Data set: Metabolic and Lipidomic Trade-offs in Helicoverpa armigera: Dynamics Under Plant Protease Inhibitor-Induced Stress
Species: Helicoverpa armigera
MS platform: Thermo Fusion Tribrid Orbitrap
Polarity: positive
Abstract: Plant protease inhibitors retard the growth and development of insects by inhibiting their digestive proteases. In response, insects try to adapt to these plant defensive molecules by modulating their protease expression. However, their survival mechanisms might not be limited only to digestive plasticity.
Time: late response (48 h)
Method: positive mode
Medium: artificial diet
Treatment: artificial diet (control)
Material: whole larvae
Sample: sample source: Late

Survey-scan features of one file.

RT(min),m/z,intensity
4.60,767.4132,7.7e4
4.63,751.4393,2.2e5
4.63,383.3993,4.3e4
4.63,372.3107,4.1e4
4.66,481.3650,3.6e5
4.66,423.3618,1.8e5
4.66,497.3388,8.6e4
4.66,441.3724,6.6e4
4.66,504.4410,5.8e4
4.66,445.2535,4.3e4
4.66,476.4095,3.9e4
4.66,503.4206,3.8e4
4.66,395.3151,3.7e4
4.69,279.2316,7.5e5
4.69,293.2473,4.6e5
4.69,333.2397,4.3e5
4.69,427.3028,2.2e5
4.69,328.3571,1.6e5
4.69,412.2878,1.1e5
4.69,349.2137,1.1e5
4.69,356.3159,1.1e5
4.69,425.2984,1.0e5
4.69,328.2844,1.0e5
4.69,261.2211,9.9e4
4.69,401.4098,6.0e4
4.69,312.3623,5.7e4
4.69,434.2697,5.6e4
4.72,300.2894,8.5e5
4.72,322.2714,1.3e5
4.75,677.4026,9.6e4
4.75,655.4207,6.1e4
4.78,370.4040,6.4e5
4.78,355.3680,1.3e5
4.78,423.3692,1.3e5
4.78,688.5207,7.0e4
4.78,315.2614,5.1e4
4.78,594.3638,5.0e4
4.81,360.3105,8.8e5
4.81,353.2086,8.0e5
4.81,332.2793,4.8e5
4.81,301.2371,3.9e5
4.81,241.1796,3.2e5
4.81,651.4807,2.3e5
4.81,359.2902,1.5e5
4.81,346.2949,1.0e5
4.81,335.3418,3.9e4
4.84,315.2421,7.9e4
4.84,353.3160,3.7e4
4.87,407.3993,1.3e5
4.87,337.2222,3.8e4
4.89,681.3424,3.6e5
4.89,973.5330,2.4e5
4.89,430.3887,6.7e4
4.92,404.3268,2.9e5
4.92,675.2613,2.1e5
4.92,968.5776,1.3e5
4.92,668.3475,1.1e5
4.92,688.4783,8.9e4
4.92,440.4095,4.9e4
4.95,702.4939,5.9e5
4.95,727.2746,4.3e5
4.95,701.4735,4.0e5
4.95,545.3110,7.8e4
4.95,443.4568,7.5e4
4.95,674.4967,7.1e4
4.95,674.4286,6.8e4
4.95,795.2620,6.5e4
4.95,674.4900,5.7e4
4.95,815.3930,5.1e4
4.95,473.3236,4.1e4
4.95,700.3139,3.8e4
4.99,747.4054,8.3e5
4.99,657.4359,3.4e5
4.99,663.4807,1.2e5
4.99,589.4461,1.2e5
4.99,509.2790,1.1e5
4.99,812.5437,1.0e5
4.99,669.4318,9.7e4
4.99,814.5600,9.4e4
4.99,537.3329,5.0e4
4.99,390.3131,4.6e4
4.99,427.3889,4.3e4
4.99,317.2059,3.9e4
4.99,671.4924,3.8e4
4.99,836.5413,3.8e4
5.02,443.2767,4.5e5
5.02,504.3234,3.8e5
5.02,256.2632,2.5e5
5.02,495.2902,2.5e5
5.02,607.4568,2.1e5
5.02,647.4500,2.0e5
5.02,656.5099,1.6e5
5.02,413.3370,1.6e5
5.02,654.4940,1.5e5
5.02,631.4181,1.4e5
5.02,651.4210,1.1e5
5.02,1083.7319,9.3e4
5.02,450.3553,8.2e4
5.02,424.8966,8.1e4
5.02,622.4673,7.8e4
5.02,626.4622,7.6e4
5.02,487.2970,7.5e4
5.02,435.3189,7.2e4
5.02,605.4411,6.9e4
5.02,566.8887,6.3e4
5.02,592.4657,6.1e4
5.02,492.8840,5.9e4
5.02,718.5021,5.8e4
5.02,658.5252,5.7e4
5.02,672.5054,5.6e4
5.02,634.8762,5.2e4
5.02,573.4517,4.8e4
5.02,414.8678,3.7e4
5.05,422.3474,5.0e5
5.05,405.3208,3.1e5
5.05,544.3374,2.1e5
5.05,642.4948,1.5e5
5.05,445.2535,6.8e4
5.05,381.3835,5.2e4
5.05,556.8599,4.5e4
5.05,628.8588,4.1e4
5.08,572.3685,7.0e5
5.08,288.9217,3.2e5
5.08,656.4733,1.8e5
5.08,380.3157,1.4e5
5.08,584.4733,1.4e5
5.08,424.2797,1.2e5
5.08,653.4369,1.2e5
5.08,609.4730,1.0e5
5.08,670.4893,7.4e4
5.08,640.3562,7.4e4
5.08,343.2216,5.7e4
5.08,373.2321,5.3e4
5.08,492.2670,5.1e4
5.08,339.1539,4.7e4
5.08,834.6149,4.7e4
5.08,270.3153,4.3e4
5.08,670.4353,3.9e4
5.08,402.2978,3.7e4
5.11,631.4548,3.6e5
5.11,638.4626,1.2e5
5.11,542.3217,1.1e5
5.11,667.4160,1.0e5
5.11,790.5889,9.4e4
5.11,648.4529,8.6e4
5.11,627.4230,7.1e4
5.11,649.4661,7.1e4
5.11,650.4399,6.4e4
5.11,664.4841,5.6e4
5.11,356.9092,5.4e4
5.11,588.3423,4.2e4
5.11,665.3999,4.2e4
5.11,328.8337,3.7e4
5.11,333.1670,3.7e4
5.14,348.2870,3.7e5
5.14,394.3289,1.1e5
5.14,746.5625,1.1e5
5.14,643.4186,9.9e4
5.14,516.2989,9.6e4
5.14,661.4287,7.2e4
5.14,659.4496,6.6e4
5.14,810.5282,5.2e4
5.14,450.3787,4.5e4
5.14,603.4249,3.8e4
5.14,668.5097,3.6e4
5.17,645.4338,2.7e5
5.17,395.4357,1.9e5
5.17,540.4469,1.5e5
5.17,524.3947,9.9e4
5.17,661.4652,8.6e4
5.17,676.4546,7.3e4
5.17,571.4610,7.0e4
5.17,703.5397,6.5e4
5.17,662.2627,4.7e4
5.17,370.3677,4.7e4
5.17,448.3372,4.5e4
5.17,378.3342,4.2e4
5.17,524.4012,4.2e4
5.17,661.4077,4.1e4
5.20,614.3404,5.5e5
5.20,504.3062,3.0e5
5.20,562.3268,2.6e5
5.20,526.2874,1.7e5
5.20,682.3283,1.3e5
5.20,644.4944,8.6e4
5.20,594.2755,7.7e4
5.20,750.3152,7.2e4
5.20,659.5136,5.8e4
5.20,464.3134,5.1e4
5.20,821.4485,4.4e4
5.20,818.3031,4.1e4
5.20,528.4986,3.8e4
5.23,617.3450,4.5e5
5.23,531.2738,4.3e5
5.23,356.3520,4.1e5
5.23,454.3889,2.2e5
5.23,628.4996,1.3e5
5.23,496.4206,1.3e5
5.23,669.3589,7.3e4
5.23,576.3321,6.4e4
